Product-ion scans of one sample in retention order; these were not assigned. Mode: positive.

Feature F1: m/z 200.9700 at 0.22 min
* 84.9598 <10>
* 116.9880 <4>
* 134.9988 <26>
* 141.1023 <7>
* 153.0095 <14>
* 162.9938 <29>
* 172.9780 <10>
* 190.9886 <100>
* 191.9896 <7>
* 200.9729 <20>

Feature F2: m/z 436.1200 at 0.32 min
* 54.9757 <5>
* 83.1098 <6>
* 84.0808 <5>
* 95.9100 <5>
* 255.7836 <7>
* 381.2892 <5>
* 436.1205 <100>

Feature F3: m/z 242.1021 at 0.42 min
* 84.0808 <20>
* 101.0598 <18>
* 124.0393 <20>
* 126.0551 <7>
* 167.0811 <8>
* 196.0945 <7>
* 196.1085 <19>
* 206.0812 <15>
* 224.0909 <66>
* 242.0999 <100>

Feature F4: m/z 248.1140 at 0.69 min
* 86.0964 <6>
* 192.9110 <8>
* 230.1042 <11>
* 248.1147 <100>

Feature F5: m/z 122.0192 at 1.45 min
* 62.9294 <3>
* 72.9374 <6>
* 78.9972 <3>
* 80.9451 <6>
* 90.9475 <2>
* 97.0076 <28>
* 99.0031 <2>
* 104.0084 <3>
* 116.9662 <15>
* 122.0192 <100>

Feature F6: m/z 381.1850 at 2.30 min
* 58.9063 <4>
* 91.9143 <4>
* 145.0427 <6>
* 199.0535 <17>
* 202.2329 <5>
* 217.0643 <20>
* 256.1084 <5>
* 372.2835 <5>
* 381.1834 <100>

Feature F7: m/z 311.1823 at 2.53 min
* 71.8893 <6>
* 289.8689 <6>
* 293.1729 <21>
* 311.1855 <100>

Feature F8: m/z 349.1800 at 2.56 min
* 56.9485 <4>
* 82.9292 <4>
* 83.9940 <5>
* 112.0760 <18>
* 163.1026 <5>
* 163.9074 <5>
* 197.0615 <4>
* 249.1236 <29>
* 312.7109 <5>
* 349.1761 <100>

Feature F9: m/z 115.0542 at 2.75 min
* 56.9652 <4>
* 70.0654 <36>
* 71.9189 <2>
* 72.9374 <28>
* 73.9379 <18>
* 74.9378 <18>
* 90.9477 <12>
* 91.9482 <2>
* 92.9482 <4>
* 115.0543 <100>

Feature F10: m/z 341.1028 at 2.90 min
* 134.0809 <6>
* 182.0494 <79>
* 208.0284 <100>

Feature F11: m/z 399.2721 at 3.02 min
* 80.9121 <6>
* 140.0039 <6>
* 217.9319 <6>
* 239.8701 <7>
* 399.2727 <100>

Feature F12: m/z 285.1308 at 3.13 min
* 81.0699 <5>
* 100.1030 <6>
* 119.1205 <5>
* 162.9187 <5>
* 163.1738 <5>
* 184.1121 <6>
* 185.1147 <5>
* 264.9244 <5>
* 285.1310 <100>

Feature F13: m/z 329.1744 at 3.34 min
* 105.0700 <7>
* 143.0867 <7>
* 159.0803 <50>
* 191.2435 <6>
* 225.1273 <10>
* 229.1414 <8>
* 268.1463 <9>
* 283.1689 <28>
* 301.9007 <7>
* 329.1712 <100>

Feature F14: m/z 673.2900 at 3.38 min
* 91.9113 <8>
* 163.0602 <13>
* 227.0546 <11>
* 319.1050 <11>
* 329.1466 <22>
* 343.1653 <44>
* 344.1735 <100>
* 361.1155 <45>
* 501.1866 <8>
* 566.6090 <7>

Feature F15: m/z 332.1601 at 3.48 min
* 85.9114 <7>
* 314.1494 <11>
* 332.1584 <100>

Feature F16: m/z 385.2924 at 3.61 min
* 100.8570 <16>
* 124.8788 <16>
* 132.0810 <14>
* 385.2926 <100>

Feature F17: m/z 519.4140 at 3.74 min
* 62.9734 <1>
* 112.1120 <6>
* 152.1195 <1>
* 162.9064 <2>
* 171.0472 <2>
* 180.1164 <2>
* 448.3423 <53>
* 449.3413 <4>
* 519.4160 <100>

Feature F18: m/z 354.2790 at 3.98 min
* 100.0758 <36>
* 107.0855 <17>
* 159.1169 <29>
* 199.1480 <20>
* 209.1325 <24>
* 213.1643 <26>
* 227.1429 <17>
* 319.2414 <40>
* 337.2522 <94>
* 354.2827 <100>

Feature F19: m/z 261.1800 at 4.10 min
* 53.0325 <60>
* 117.0573 <69>
* 133.1010 <100>
* 159.1163 <78>
* 201.1631 <73>

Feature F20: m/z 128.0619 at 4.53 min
* 55.9350 <9>
* 82.0653 <5>
* 88.9684 <4>
* 128.0621 <100>

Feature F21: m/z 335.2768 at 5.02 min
* 80.0497 <21>
* 335.2764 <100>

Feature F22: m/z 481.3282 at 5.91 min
* 55.9649 <3>
* 101.8910 <3>
* 103.9726 <4>
* 104.1070 <18>
* 184.0736 <15>
* 481.3295 <100>

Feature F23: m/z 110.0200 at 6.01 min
* 67.0546 <10>
* 72.9373 <10>
* 77.9989 <4>
* 87.0041 <100>
* 96.0093 <8>

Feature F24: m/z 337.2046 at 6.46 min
* 81.0701 <6>
* 91.9134 <4>
* 175.0287 <4>
* 319.1946 <24>
* 337.2047 <100>

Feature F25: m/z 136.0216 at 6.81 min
* 52.0506 <2>
* 79.0543 <4>
* 91.0543 <4>
* 93.0702 <5>
* 97.1201 <3>
* 107.0853 <4>
* 136.0216 <100>

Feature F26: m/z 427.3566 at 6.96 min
* 81.0701 <35>
* 85.0286 <43>
* 95.0855 <71>
* 107.0855 <31>
* 109.1012 <59>
* 121.1010 <44>
* 149.1329 <32>
* 151.0755 <100>
* 177.1634 <41>
* 427.3609 <76>

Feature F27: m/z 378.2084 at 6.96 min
* 72.9376 <3>
* 81.0702 <3>
* 333.1489 <5>
* 335.1664 <43>
* 337.1824 <100>
* 337.2179 <4>
* 338.1858 <10>
* 353.1785 <5>
* 355.1928 <58>
* 378.2090 <5>

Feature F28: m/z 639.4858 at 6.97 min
* 83.9318 <6>
* 111.1230 <6>
* 162.9563 <7>
* 195.8082 <7>
* 321.2096 <33>
* 339.2206 <100>
* 357.2314 <80>
* 358.2367 <7>
* 447.8756 <7>

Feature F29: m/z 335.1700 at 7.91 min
* 70.9583 <2>
* 72.9374 <3>
* 90.9475 <4>
* 91.9135 <4>
* 255.0672 <3>
* 281.0989 <3>
* 331.1352 <11>
* 333.1511 <30>
* 335.1665 <100>

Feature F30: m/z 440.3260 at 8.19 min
* 66.8859 <2>
* 158.0343 <25>
* 199.0725 <2>
* 217.1845 <2>
* 239.8426 <2>
* 305.2807 <10>
* 316.3049 <2>
* 440.3259 <100>

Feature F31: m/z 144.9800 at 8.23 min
* 62.9294 <19>
* 103.9556 <14>
* 121.9662 <100>
* 144.9819 <3>

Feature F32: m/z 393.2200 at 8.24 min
* 91.9127 <9>
* 115.8969 <6>
* 126.8915 <6>
* 136.9708 <6>
* 307.1343 <10>
* 309.1511 <34>
* 311.1656 <10>
* 327.1607 <13>
* 329.1771 <100>
* 347.1872 <59>

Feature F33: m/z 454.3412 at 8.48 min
* 172.0492 <21>
* 268.7493 <3>
* 272.9232 <3>
* 296.2171 <3>
* 305.2817 <11>
* 376.4150 <3>
* 454.3411 <100>

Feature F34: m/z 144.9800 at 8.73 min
* 62.9294 <20>
* 103.9555 <15>
* 121.9661 <100>
* 144.9821 <4>

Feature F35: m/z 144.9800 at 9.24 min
* 62.9295 <20>
* 103.9555 <12>
* 121.9661 <100>
* 144.9822 <3>

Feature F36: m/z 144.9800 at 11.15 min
* 62.9294 <20>
* 75.8909 <2>
* 103.9557 <13>
* 121.9661 <100>

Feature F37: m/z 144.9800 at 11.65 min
* 62.9294 <17>
* 103.9554 <12>
* 120.9644 <2>
* 121.9662 <100>
* 144.9824 <3>

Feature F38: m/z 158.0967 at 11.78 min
* 58.0656 <4>
* 62.9294 <7>
* 90.9766 <100>
* 121.9660 <14>
* 135.9817 <26>
* 148.9769 <6>
* 158.0965 <75>

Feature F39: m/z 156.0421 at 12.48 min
* 72.9374 <30>
* 74.0967 <29>
* 113.9638 <43>
* 114.9484 <9>
* 114.9649 <10>
* 115.9644 <11>
* 131.9743 <12>
* 132.9586 <10>
* 142.9672 <11>
* 156.0422 <100>

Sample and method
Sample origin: Mus musculus
Mass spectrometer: Q Exactive
Preparation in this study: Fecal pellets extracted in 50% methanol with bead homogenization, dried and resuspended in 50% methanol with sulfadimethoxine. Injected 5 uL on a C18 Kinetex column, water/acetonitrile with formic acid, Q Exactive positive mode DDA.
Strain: C57BL/6N
Method: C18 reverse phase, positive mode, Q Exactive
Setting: normal light:dark cycle
Time: day 62
Material: feces
Social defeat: SD
Latitude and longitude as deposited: 40.10 N, 107.25 W
Treatment: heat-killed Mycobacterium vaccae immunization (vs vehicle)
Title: ONR Primary - Stool
Tags: GNPS, stool, sleep, metabolomics
